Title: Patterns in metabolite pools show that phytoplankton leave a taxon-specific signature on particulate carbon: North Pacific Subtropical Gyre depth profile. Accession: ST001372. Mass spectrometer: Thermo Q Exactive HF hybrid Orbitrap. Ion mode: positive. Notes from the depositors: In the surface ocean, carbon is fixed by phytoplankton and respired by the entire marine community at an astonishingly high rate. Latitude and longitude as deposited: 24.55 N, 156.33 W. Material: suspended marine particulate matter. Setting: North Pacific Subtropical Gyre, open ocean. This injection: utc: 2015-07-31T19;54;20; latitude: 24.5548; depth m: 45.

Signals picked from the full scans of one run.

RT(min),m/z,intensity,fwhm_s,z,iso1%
4.03,111.522,4.4e4,23,-,-
4.04,111.522,7.0e4,2,-,-
4.05,224.012,1.4e5,2,-,-
4.05,180.990,1.4e5,7,-,-
4.05,231.116,1.3e5,1,-,-
4.05,183.989,1.2e5,7,-,-
4.05,185.965,1.0e5,2,-,-
4.05,244.958,8.5e4,2,-,-
4.05,214.064,5.3e4,24,-,-
4.05,186.981,5.1e4,3,-,-
4.05,180.160,4.3e4,10,-,-
4.05,111.081,4.1e4,10,-,-
4.05,200.991,4.0e4,3,-,-
4.05,196.550,8.4e4,6,-,-
4.05,329.150,4.7e4,3,-,-
4.07,216.096,8.7e4,3,-,-
4.07,113.024,2.4e5,1,-,-
4.07,111.044,1.8e5,2,-,-
4.07,99.045,1.7e5,1,-,-
4.07,115.039,1.5e5,1,-,-
4.07,145.050,1.2e5,2,-,-
4.07,171.102,4.9e4,22,-,-
4.08,350.218,3.0e5,5,1,16
4.08,287.149,2.5e5,5,1,15
4.08,327.142,7.9e4,5,-,-
4.09,111.522,4.2e4,2,-,-
4.09,196.048,6.4e5,3,-,-
4.09,169.978,6.1e5,274,1,4
4.09,213.983,6.0e5,2,-,-
4.09,152.995,5.9e5,2,-,-
4.09,109.023,5.9e5,2,-,-
4.09,112.018,4.4e5,2,-,-
4.09,139.988,4.0e5,2,-,-
4.09,141.959,3.0e5,2,-,-
4.09,167.999,2.4e5,2,-,-
4.09,131.534,2.4e5,2,-,-
4.09,153.033,2.3e5,2,-,-
4.09,110.521,2.2e5,2,-,-
4.09,94.546,2.1e5,2,-,-
4.09,185.965,2.0e5,1,-,-
